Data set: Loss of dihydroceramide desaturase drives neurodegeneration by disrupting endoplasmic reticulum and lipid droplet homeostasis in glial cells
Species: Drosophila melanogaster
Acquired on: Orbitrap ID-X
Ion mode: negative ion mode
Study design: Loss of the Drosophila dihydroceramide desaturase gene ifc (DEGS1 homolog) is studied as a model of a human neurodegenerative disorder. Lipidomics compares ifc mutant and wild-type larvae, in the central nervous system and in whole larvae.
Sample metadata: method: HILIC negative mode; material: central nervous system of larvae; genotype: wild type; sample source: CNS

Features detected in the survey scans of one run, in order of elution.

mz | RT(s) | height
149.008 | 65 | 2.3e4
89.024 | 65 | 2.2e4
158.082 | 65 | 1.7e4
211.134 | 65 | 1.7e4
73.029 | 65 | 1.6e4
107.025 | 65 | 1.6e4
118.041 | 65 | 1.6e4
154.087 | 65 | 1.5e4
84.009 | 65 | 1.4e4
161.045 | 65 | 1.2e4
150.009 | 65 | 1.2e4
143.035 | 66 | 2.1e4
116.025 | 66 | 1.9e4
88.004 | 66 | 1.3e4
134.047 | 68 | 1.9e4
169.098 | 68 | 1.5e4
137.940 | 68 | 1.4e4
116.071 | 68 | 1.3e4
159.082 | 70 | 2.3e4
148.040 | 70 | 9.7e3
239.140 | 70 | 7.8e3
199.098 | 70 | 7.6e3
144.057 | 70 | 6.3e3
148.052 | 70 | 5.8e3
257.140 | 70 | 4.9e3
127.051 | 70 | 4.6e3
157.052 | 71 | 2.0e4
129.019 | 71 | 1.6e4
137.035 | 71 | 1.6e4
201.113 | 71 | 9.7e3
120.057 | 71 | 9.4e3
147.029 | 71 | 7.6e3
297.153 | 71 | 7.5e3
728.562 | 71 | 5.9e3
99.926 | 71 | 5.7e3
141.030 | 71 | 5.2e3
339.200 | 71 | 4.6e3
164.071 | 71 | 3.6e3
144.045 | 71 | 3.6e3
113.036 | 73 | 2.3e4
130.051 | 73 | 1.7e4
93.001 | 73 | 1.5e4
171.066 | 73 | 1.4e4
74.991 | 73 | 9.6e3
155.046 | 73 | 9.1e3
132.057 | 73 | 7.9e3
100.040 | 73 | 7.7e3
146.046 | 73 | 7.2e3
111.056 | 73 | 5.8e3
86.025 | 73 | 5.0e3
153.030 | 73 | 4.9e3
133.051 | 73 | 4.9e3
139.051 | 73 | 4.8e3
163.061 | 73 | 3.8e3
116.035 | 75 | 2.0e4
215.056 | 75 | 1.7e4
91.029 | 75 | 1.4e4
172.957 | 75 | 1.1e4
161.045 | 75 | 8.4e3
229.072 | 75 | 7.8e3
154.025 | 75 | 7.1e3
154.947 | 75 | 7.1e3
100.985 | 75 | 6.9e3
170.997 | 75 | 6.9e3
173.045 | 75 | 6.2e3
131.046 | 75 | 4.8e3
81.046 | 75 | 4.7e3
205.072 | 77 | 1.1e4
117.030 | 77 | 3.7e3
125.900 | 77 | 2.9e3
232.925 | 77 | 2.7e3
173.057 | 77 | 2.6e3
116.072 | 78 | 7.4e3
115.002 | 78 | 5.5e3
235.954 | 78 | 5.4e3
149.001 | 78 | 3.7e3
195.906 | 78 | 3.4e3
208.934 | 78 | 2.5e3
123.011 | 78 | 2.2e3
129.030 | 78 | 2.0e3
146.046 | 78 | 2.0e3
154.947 | 80 | 1.7e4
77.013 | 80 | 8.5e3
116.025 | 80 | 5.8e3
110.976 | 80 | 3.4e3
144.020 | 80 | 2.1e3
102.020 | 82 | 4.2e3
115.076 | 82 | 2.8e3
194.906 | 84 | 2.1e4
114.936 | 84 | 2.0e4
131.061 | 84 | 1.8e4
164.037 | 84 | 2.6e3
298.914 | 84 | 1.9e3
108.995 | 86 | 7.7e3
181.014 | 86 | 6.9e3
109.039 | 86 | 6.6e3
135.045 | 86 | 4.8e3
336.898 | 86 | 4.1e3
93.035 | 86 | 3.8e3
112.004 | 86 | 3.8e3
133.040 | 86 | 3.4e3
272.883 | 86 | 2.6e3
164.071 | 86 | 2.6e3
82.954 | 86 | 2.5e3
148.040 | 88 | 8.6e3
143.108 | 88 | 5.0e3
111.020 | 88 | 4.7e3
105.046 | 88 | 4.3e3
122.024 | 88 | 2.0e3
154.087 | 88 | 1.9e3
104.024 | 89 | 9.2e3
163.031 | 89 | 9.0e3
132.929 | 89 | 7.2e3
171.139 | 89 | 6.5e3
137.940 | 89 | 4.3e3
117.928 | 89 | 3.8e3
77.014 | 89 | 3.5e3
129.092 | 89 | 2.6e3
126.903 | 91 | 7.6e3
114.056 | 91 | 5.7e3
79.030 | 91 | 4.6e3
101.061 | 91 | 4.5e3
144.057 | 91 | 4.2e3
99.045 | 91 | 4.1e3
142.051 | 91 | 3.9e3
132.056 | 91 | 3.2e3
94.030 | 91 | 3.2e3
81.046 | 91 | 3.2e3
123.056 | 91 | 3.1e3
117.046 | 91 | 2.9e3
103.015 | 91 | 2.6e3
118.030 | 91 | 2.4e3
143.035 | 93 | 2.3e4
121.028 | 93 | 1.4e4
114.935 | 93 | 1.3e4
198.954 | 93 | 1.2e4
123.902 | 93 | 7.3e3
168.050 | 93 | 6.7e3
162.031 | 93 | 5.4e3
129.055 | 93 | 5.2e3
110.939 | 93 | 5.1e3
101.024 | 93 | 4.5e3
185.082 | 93 | 4.0e3
154.087 | 93 | 3.6e3
138.031 | 93 | 3.3e3
125.035 | 93 | 2.9e3
199.060 | 93 | 2.2e3
203.869 | 93 | 2.2e3
145.040 | 93 | 2.1e3
146.036 | 93 | 2.0e3
129.038 | 93 | 1.9e3
154.942 | 93 | 1.9e3
73.029 | 93 | 1.9e3
158.072 | 93 | 1.8e3
165.016 | 95 | 2.2e4
716.527 | 95 | 1.2e4
714.509 | 95 | 1.0e4
167.058 | 95 | 8.4e3
117.019 | 95 | 7.0e3
742.543 | 95 | 6.7e3
146.966 | 95 | 6.0e3
136.051 | 95 | 5.7e3
158.036 | 95 | 5.0e3
339.927 | 95 | 4.2e3
109.942 | 95 | 4.0e3
818.556 | 95 | 3.9e3
312.172 | 95 | 3.6e3
105.936 | 95 | 3.4e3
162.067 | 95 | 3.4e3
98.967 | 95 | 3.2e3
138.019 | 95 | 2.6e3
149.035 | 95 | 2.1e3
69.009 | 95 | 1.9e3
299.150 | 95 | 1.7e3
157.052 | 97 | 1.2e4
687.544 | 97 | 8.3e3
148.051 | 97 | 5.2e3
103.004 | 97 | 4.2e3
116.926 | 97 | 3.8e3
200.002 | 97 | 2.8e3
126.019 | 97 | 2.1e3
273.135 | 97 | 2.0e3
685.532 | 97 | 1.9e3
273.077 | 98 | 1.4e4
120.020 | 98 | 3.3e3
101.981 | 98 | 3.0e3
128.010 | 98 | 2.2e3
169.052 | 98 | 1.8e3
659.516 | 100 | 1.5e4
159.031 | 100 | 1.2e4
657.499 | 100 | 4.8e3
170.997 | 100 | 4.7e3
144.020 | 100 | 4.0e3
717.530 | 100 | 3.8e3
156.057 | 100 | 3.4e3
167.036 | 100 | 2.2e3
144.038 | 100 | 1.8e3
325.184 | 102 | 2.1e4
631.484 | 102 | 1.5e4
87.008 | 102 | 1.5e4
